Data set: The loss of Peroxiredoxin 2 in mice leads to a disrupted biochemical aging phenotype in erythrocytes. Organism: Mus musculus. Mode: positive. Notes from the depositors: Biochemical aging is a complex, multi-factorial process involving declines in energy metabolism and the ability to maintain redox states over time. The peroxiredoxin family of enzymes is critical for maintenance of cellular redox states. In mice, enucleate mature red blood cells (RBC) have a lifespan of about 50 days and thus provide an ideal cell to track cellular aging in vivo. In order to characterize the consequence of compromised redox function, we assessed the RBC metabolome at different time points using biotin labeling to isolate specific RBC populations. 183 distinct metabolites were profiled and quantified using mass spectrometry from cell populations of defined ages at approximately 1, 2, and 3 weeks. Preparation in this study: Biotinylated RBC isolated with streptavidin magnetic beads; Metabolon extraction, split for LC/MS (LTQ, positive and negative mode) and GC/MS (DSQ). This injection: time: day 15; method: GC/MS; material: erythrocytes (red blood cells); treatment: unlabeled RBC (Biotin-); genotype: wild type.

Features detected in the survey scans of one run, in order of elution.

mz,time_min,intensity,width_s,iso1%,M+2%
103.1,12.41,1.1e5,2,-,-
56.1,12.41,1.1e5,2,-,-
70.1,12.41,9.4e4,1,-,-
193.1,12.41,7.0e4,1,-,-
118.2,12.41,6.5e4,2,-,-
282.2,12.43,7.1e4,2,-,-
146.0,12.44,6.2e4,2,-,-
96.2,12.45,7.3e4,6,-,-
75.1,12.45,2.2e5,1,-,-
206.2,12.47,9.8e4,2,-,-
221.1,12.47,9.3e4,1,-,-
72.2,12.49,9.7e4,3,-,-
299.2,12.49,1.1e5,3,-,-
206.6,12.50,1.8e5,2,-,-
191.0,12.50,9.5e4,3,-,-
55.1,12.50,8.0e4,2,-,-
217.3,12.51,1.1e5,1,-,-
204.3,12.51,9.8e4,2,-,-
117.0,12.51,6.4e4,1,-,-
281.0,12.51,1.5e5,3,-,-
305.3,12.51,9.2e4,1,-,-
192.1,12.53,6.7e4,1,-,-
282.1,12.54,8.5e4,1,-,-
149.1,12.56,7.5e4,4,-,-
69.2,12.57,1.7e5,1,-,-
57.1,12.57,1.2e5,1,-,-
83.1,12.57,1.0e5,1,-,-
56.1,12.57,8.3e4,1,-,-
84.1,12.57,6.2e4,1,-,-
283.2,12.57,6.1e4,2,-,-
121.2,12.57,6.0e4,1,-,-
96.1,12.58,9.7e4,3,-,-
206.0,12.58,9.6e4,2,-,-
106.5,12.58,6.6e4,2,-,-
54.2,12.58,6.0e4,3,-,-
77.0,12.59,2.2e5,1,-,-
117.0,12.59,2.2e5,1,-,-
74.1,12.59,1.8e5,2,-,-
72.3,12.59,1.6e5,1,-,-
129.0,12.59,1.4e5,2,-,-
150.1,12.59,1.4e5,1,-,-
135.2,12.59,8.2e4,1,-,-
95.3,12.59,7.4e4,4,-,-
92.2,12.59,7.2e4,2,-,-
136.1,12.59,6.1e4,1,-,-
80.1,12.59,2.7e5,1,-,-
55.1,12.59,2.3e5,2,-,-
67.1,12.59,2.2e5,2,-,-
93.1,12.59,1.8e5,2,-,-
78.1,12.59,1.8e5,1,-,-
133.2,12.59,1.4e5,2,-,-
131.0,12.59,1.1e5,1,-,-
106.2,12.59,1.1e5,1,-,-
66.1,12.59,9.7e4,2,-,-
94.0,12.59,9.6e4,1,-,-
96.9,12.59,9.5e4,1,-,-
145.3,12.59,7.7e4,3,-,-
121.2,12.59,7.6e4,1,-,-
120.2,12.59,7.5e4,1,-,-
134.1,12.59,6.7e4,1,-,-
81.2,12.59,1.3e5,1,-,-
146.3,12.59,6.7e4,2,-,-
95.9,12.60,8.3e4,2,-,-
298.9,12.60,6.5e4,2,-,-
193.1,12.61,7.0e4,3,-,-
258.3,12.62,2.3e5,2,13,13
221.2,12.63,8.6e4,1,-,-
74.3,12.65,1.0e5,1,-,-
55.0,12.65,1.0e5,1,-,-
57.1,12.66,6.4e4,1,-,-
96.1,12.66,9.9e4,4,-,-
282.2,12.67,7.1e4,2,-,-
206.4,12.67,1.0e5,1,-,-
221.2,12.67,7.0e4,2,-,-
191.0,12.69,1.0e5,3,-,-
148.1,12.70,1.1e5,1,-,-
299.2,12.71,1.5e5,2,-,-
217.2,12.71,7.7e4,1,-,-
116.9,12.72,6.0e4,2,-,-
340.9,12.74,7.6e4,2,-,-
282.2,12.74,6.1e4,2,-,-
206.4,12.74,1.4e5,3,-,-
209.2,12.75,1.1e5,5,-,-
156.0,12.75,6.1e4,3,-,-
205.2,12.75,6.0e4,3,-,-
77.1,12.76,1.1e5,2,-,-
341.2,12.77,6.6e4,1,20,-
74.2,12.77,9.7e4,4,-,-
206.4,12.78,1.0e5,3,-,-
205.7,12.79,6.1e4,2,-,-
74.7,12.81,2.2e5,2,-,-
193.1,12.82,8.9e4,2,-,-
209.1,12.83,8.9e4,3,-,-
131.0,12.84,6.9e4,3,-,-
220.9,12.84,6.6e4,1,-,-
281.9,12.84,6.3e4,3,-,-
133.1,12.85,1.1e5,2,-,-
205.3,12.85,7.3e4,2,-,-
217.1,12.85,7.0e4,1,-,-
340.9,12.85,6.3e4,5,-,-
81.0,12.85,6.2e4,2,-,-
221.3,12.86,6.2e4,1,-,-
146.4,12.87,1.1e5,5,-,-
72.5,12.88,1.5e5,2,-,-
221.2,12.88,8.3e4,2,-,-
117.1,12.88,7.6e4,4,-,-
77.1,12.89,7.4e4,5,-,-
206.4,12.90,1.2e5,2,-,-
282.2,12.90,8.3e4,7,-,-
325.1,12.90,6.5e4,2,-,-
299.2,12.91,1.0e5,2,-,-
213.2,12.96,6.3e4,2,-,-
204.1,12.96,6.4e4,2,-,-
190.6,12.97,7.5e4,2,-,-
206.3,12.98,1.5e5,2,-,-
146.5,12.99,1.0e5,1,-,-
96.2,12.99,8.7e4,3,-,-
191.2,12.99,1.4e5,1,-,-
72.2,12.99,8.5e4,4,-,-
69.1,12.99,7.8e4,4,-,-
221.1,13.00,7.6e4,2,-,-
341.1,13.01,9.4e4,5,-,-
146.4,13.02,7.5e4,2,-,-
283.2,13.03,7.8e4,3,-,-
298.8,13.03,6.7e4,3,-,-
267.1,13.05,6.2e4,1,-,-
132.2,13.06,1.8e5,1,-,-
134.3,13.06,1.4e5,2,-,-
148.2,13.06,9.7e4,1,-,-
97.0,13.06,7.7e4,1,-,-
131.0,13.06,6.2e4,5,-,-
78.1,13.06,2.1e5,1,-,-
69.1,13.06,2.1e5,1,-,-
85.2,13.06,1.9e5,1,-,-
56.2,13.06,1.8e5,1,-,-
119.2,13.06,1.8e5,1,-,-
106.1,13.06,1.7e5,1,-,-
89.9,13.06,1.6e5,1,-,-
79.1,13.06,1.5e5,1,-,-
117.0,13.06,1.2e5,1,-,-
77.0,13.06,1.1e5,4,-,-
134.0,13.06,1.1e5,1,-,-
65.2,13.06,1.0e5,1,-,-
329.7,13.06,1.0e5,1,-,-
70.2,13.06,1.0e5,1,-,-
205.8,13.06,9.1e4,3,-,-
67.2,13.06,8.5e4,1,-,-
118.3,13.06,7.4e4,1,-,-
80.2,13.06,6.9e4,1,-,-
131.4,13.06,6.9e4,1,-,-
103.1,13.06,6.8e4,1,-,-
97.2,13.06,6.2e4,1,-,-
115.0,13.06,6.1e4,1,-,-
54.2,13.06,6.0e4,1,-,-
83.1,13.07,8.7e4,1,-,-
95.1,13.07,7.1e4,3,-,-
280.8,13.07,1.0e5,1,-,-
135.1,13.07,6.2e4,2,-,-
221.2,13.08,6.5e4,1,-,-
191.1,13.09,8.0e4,4,-,-
372.0,13.09,9.0e4,1,27,-
146.5,13.10,7.9e4,2,-,-
324.9,13.10,6.2e4,2,-,-
149.1,13.11,2.8e5,1,-,-
71.0,13.11,1.1e5,1,-,-
57.2,13.11,1.0e5,1,-,-
70.1,13.11,8.8e4,1,-,-
68.9,13.11,8.0e4,2,-,-
150.0,13.11,6.2e4,1,-,-
355.4,13.11,6.0e4,1,-,-
190.8,13.12,8.2e4,1,-,-
299.5,13.13,6.0e4,1,-,-
249.2,13.13,6.6e4,1,-,-
131.1,13.14,7.9e4,1,-,-
205.9,13.15,7.9e4,5,-,-
280.7,13.15,1.2e5,1,-,-
191.1,13.15,1.1e5,2,-,-
91.1,13.16,9.0e4,1,-,-
79.1,13.16,1.4e5,1,-,-
77.1,13.16,1.2e5,2,-,-
206.3,13.16,1.0e5,10,-,-
121.0,13.16,7.0e4,1,-,-
144.9,13.16,6.1e4,2,-,-
74.1,13.17,1.2e5,4,-,-
132.1,13.17,6.1e4,3,-,-
146.7,13.18,1.1e5,4,-,-
267.1,13.18,6.6e4,2,-,-
117.0,13.18,9.6e4,4,-,-
299.2,13.18,1.1e5,1,-,-
79.1,13.19,1.3e5,1,-,-
342.0,13.19,7.2e4,2,-,-
67.1,13.19,7.9e4,2,-,-
283.2,13.21,8.6e4,2,-,-
221.3,13.21,6.7e4,2,-,-
59.1,13.21,6.4e4,1,-,-
129.2,13.22,7.5e4,3,-,-
205.2,13.22,7.7e4,5,-,-
57.2,13.22,6.3e4,2,-,-
311.3,13.23,1.6e5,4,-,-
95.1,13.23,9.5e4,1,-,-
